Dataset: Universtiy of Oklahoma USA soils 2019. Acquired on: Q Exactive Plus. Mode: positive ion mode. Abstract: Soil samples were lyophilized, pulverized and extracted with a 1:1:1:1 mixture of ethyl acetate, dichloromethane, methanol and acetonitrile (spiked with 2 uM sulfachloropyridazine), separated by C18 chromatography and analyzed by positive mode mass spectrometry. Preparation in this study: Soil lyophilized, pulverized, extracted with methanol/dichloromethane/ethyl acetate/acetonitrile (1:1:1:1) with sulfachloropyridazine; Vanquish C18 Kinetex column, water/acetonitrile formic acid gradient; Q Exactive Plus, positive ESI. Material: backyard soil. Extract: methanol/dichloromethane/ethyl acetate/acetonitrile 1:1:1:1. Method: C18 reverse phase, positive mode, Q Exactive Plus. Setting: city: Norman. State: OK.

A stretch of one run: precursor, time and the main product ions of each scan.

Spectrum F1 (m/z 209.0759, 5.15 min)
56.9655;19
57.0706;5
59.0498;11
84.9601;100
84.9965;5
85.9634;19
102.9706;15
103.0070;14
107.0495;15
121.0174;7
125.9863;17
126.9897;5
135.0803;45
143.9967;20
145.0002;7
167.0126;6
170.0125;5
175.9844;4
184.0284;6
185.9698;6
188.0229;13
202.0385;13

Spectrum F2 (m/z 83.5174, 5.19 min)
50.7624;46
56.0502;100
59.7102;47
68.6016;54
69.7859;47
71.5796;90
76.1413;48

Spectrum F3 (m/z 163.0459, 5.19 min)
56.9655;4
80.9456;6
84.9600;6
105.0341;6
116.9664;10
122.0193;7
129.0624;4
138.0340;7
139.9820;22
140.0297;100
163.0456;64

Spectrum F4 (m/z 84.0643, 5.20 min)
56.0502;100

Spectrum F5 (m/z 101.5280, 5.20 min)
56.9655;100
70.0131;18
79.0183;52
88.0235;16

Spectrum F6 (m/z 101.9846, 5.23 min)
56.9655;100
70.0131;13
79.0184;48
88.0235;27

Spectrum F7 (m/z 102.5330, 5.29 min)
56.9655;100
70.0132;13
79.0183;34
88.0235;18

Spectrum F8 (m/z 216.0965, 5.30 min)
56.9655;15
57.0706;100
84.9601;5
92.9499;5
157.0260;5
165.0490;11
193.0164;11
211.0282;5

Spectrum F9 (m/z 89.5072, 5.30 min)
61.0291;19
72.0450;12
72.0814;100

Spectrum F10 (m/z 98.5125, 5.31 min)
56.9655;100

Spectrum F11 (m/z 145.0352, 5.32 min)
60.9872;5
78.9976;5
97.0079;11
104.0089;4
121.9663;6
122.0193;100
145.0352;15

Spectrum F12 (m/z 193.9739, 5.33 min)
58.0658;26
107.0494;16
135.0440;100

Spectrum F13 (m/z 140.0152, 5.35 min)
56.9655;44
74.0969;100
94.0655;3
114.0892;6
116.9720;16
116.9854;3

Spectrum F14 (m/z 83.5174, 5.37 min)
56.0502;100
65.1124;21

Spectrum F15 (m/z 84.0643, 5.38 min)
56.0502;100
67.0549;4

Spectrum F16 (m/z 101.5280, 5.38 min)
56.9655;100
70.0131;17
79.0183;50
88.0235;15

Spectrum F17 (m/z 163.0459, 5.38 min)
80.9455;5
84.9603;5
105.0337;5
116.9665;8
122.0189;8
138.0341;7
139.9820;19
140.0297;100
163.0457;57

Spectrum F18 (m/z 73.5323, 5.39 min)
56.0502;100
57.0342;28
71.8449;9

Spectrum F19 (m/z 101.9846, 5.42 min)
56.9655;100
70.0131;14
79.0184;48
88.0235;24

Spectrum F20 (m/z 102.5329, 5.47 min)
56.9655;100
70.0131;12
70.9003;5
79.0183;38
88.0234;19

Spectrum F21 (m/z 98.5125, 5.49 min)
56.9655;100

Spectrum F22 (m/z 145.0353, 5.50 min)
60.9871;4
78.9975;7
97.0080;11
104.0088;4
121.9663;7
122.0193;100
145.0352;13

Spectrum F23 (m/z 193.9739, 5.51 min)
56.9655;5
58.0658;28
107.0492;19
135.0440;100
170.9574;4

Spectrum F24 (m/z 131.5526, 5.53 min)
60.9871;3
69.0705;4
78.9974;4
80.9930;5
86.0968;70
97.0079;11
99.0036;49
104.0088;4
122.0193;100

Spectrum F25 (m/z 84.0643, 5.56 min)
56.0502;100

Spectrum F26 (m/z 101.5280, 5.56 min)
56.9655;100
70.0131;18
79.0183;50
88.0235;16

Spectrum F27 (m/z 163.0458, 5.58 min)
80.9456;6
84.9601;4
105.0338;5
116.9662;9
122.0191;7
138.0339;8
139.9821;16
140.0297;100
163.0457;56

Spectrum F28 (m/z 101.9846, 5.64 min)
56.9655;100
70.0131;13
79.0183;56
88.0235;20

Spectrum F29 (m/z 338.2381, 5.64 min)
56.9654;1
127.0367;4
128.0403;1
129.0521;1
130.0650;11
170.0597;2
234.1301;1
309.1595;1
318.1641;14
327.1697;7
336.1743;1
338.2375;100

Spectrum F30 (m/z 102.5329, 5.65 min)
56.9655;100
70.0132;8
79.0184;40
88.0236;19

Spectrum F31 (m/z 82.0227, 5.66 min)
56.9655;100
71.0511;6
71.0548;12

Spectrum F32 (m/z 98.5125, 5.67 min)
56.9655;100

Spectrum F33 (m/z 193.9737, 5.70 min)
58.0658;27
107.0493;20
135.0440;100
170.9581;4

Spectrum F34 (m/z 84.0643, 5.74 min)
56.0502;100
62.9390;3
67.0296;3
67.0546;3

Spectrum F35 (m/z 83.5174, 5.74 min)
53.0670;23
56.0501;100
70.9461;36
70.9495;56

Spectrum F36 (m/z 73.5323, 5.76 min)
53.0531;8
56.0502;100
57.0342;39
64.2989;7
65.9933;7
70.9471;13
70.9505;27

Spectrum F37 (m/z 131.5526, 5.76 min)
69.0705;4
78.9976;4
80.9932;5
86.0968;81
97.0080;11
99.0035;49
104.0087;4
120.0238;3
122.0193;100

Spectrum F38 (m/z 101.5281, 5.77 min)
56.9655;100
59.0610;3
70.0131;17
79.0183;48
88.0235;16

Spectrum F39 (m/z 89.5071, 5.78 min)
61.0290;15
70.0655;4
72.0449;12
72.0813;100

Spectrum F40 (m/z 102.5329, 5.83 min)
56.9655;100
70.0131;12
79.0183;45
88.0235;20

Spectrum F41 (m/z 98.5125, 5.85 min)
56.9655;100
57.0454;3

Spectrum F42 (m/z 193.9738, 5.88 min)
58.0658;24
107.0494;17
135.0440;100
170.9575;4

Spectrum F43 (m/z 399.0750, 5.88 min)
56.9655;21
84.9601;8
95.0495;4
105.0337;66
149.0595;64
179.0013;18
197.0120;88
202.0170;3
215.0224;23
220.0278;13
238.0382;3
267.0533;13
371.0792;20
399.0743;100

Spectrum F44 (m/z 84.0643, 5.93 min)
56.0502;100

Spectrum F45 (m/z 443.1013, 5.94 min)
56.9655;12
95.0497;3
105.0337;51
119.0016;2
149.0595;66
163.0273;8
179.0015;10
197.0119;50
215.0222;15
220.0280;8
267.0531;10
285.0638;2
293.0695;3
311.0785;8
415.1042;8
443.1005;100

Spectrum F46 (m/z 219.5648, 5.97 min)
53.0393;5
56.9655;14
95.0495;11
105.0337;100
106.0370;6
163.0276;7
179.0014;8
197.0120;30
215.0225;8

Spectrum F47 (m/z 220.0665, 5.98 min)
53.0393;5
56.9655;15
95.0495;10
105.0338;100
106.0371;8
163.0276;6
179.0012;7
197.0120;26
215.0225;7

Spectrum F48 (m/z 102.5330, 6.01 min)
56.9655;100
70.0130;14
79.0184;41
88.0235;21

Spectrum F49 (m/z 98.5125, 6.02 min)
56.9655;100

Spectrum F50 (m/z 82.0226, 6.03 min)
56.9655;100
67.5104;11
73.9390;6

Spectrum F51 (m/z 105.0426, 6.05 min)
51.0237;6
53.0393;42
60.9583;42
95.0496;100
105.0449;30

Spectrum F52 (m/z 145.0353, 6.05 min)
60.9870;4
62.9297;6
78.9975;6
97.0079;12
104.0088;3
121.9662;15
122.0193;100
140.0297;3
145.0351;22

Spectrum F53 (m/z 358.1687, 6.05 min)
56.9647;6
256.0616;4
263.1308;5
281.1420;6
291.1259;4
317.1414;33
326.1471;30
335.1524;100
337.6548;16
346.6597;8
353.1628;18
358.1684;26

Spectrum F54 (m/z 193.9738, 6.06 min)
58.0658;25
107.0493;16
135.0440;100

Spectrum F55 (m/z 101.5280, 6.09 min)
56.9655;100
59.0610;4
70.0131;16
79.0184;48
88.0236;16

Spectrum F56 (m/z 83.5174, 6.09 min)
56.0502;100
73.0439;51

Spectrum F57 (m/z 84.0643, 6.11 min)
55.0550;3
56.0502;100

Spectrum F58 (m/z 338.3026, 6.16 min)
75.0747;1
91.0545;1
121.8544;1
144.8339;1
172.1554;1
206.1550;1
335.6729;1
338.3022;100

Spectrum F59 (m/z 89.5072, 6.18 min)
61.0291;18
72.0450;20
72.0813;100

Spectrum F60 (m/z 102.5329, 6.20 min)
56.9655;100
70.0132;9
79.0184;43
88.0234;19

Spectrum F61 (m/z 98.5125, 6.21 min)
56.9655;100
70.0656;5

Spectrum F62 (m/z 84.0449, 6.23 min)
56.0502;19
84.0448;100

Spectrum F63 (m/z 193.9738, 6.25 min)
58.0658;27
107.0493;21
135.0440;100
170.9576;3
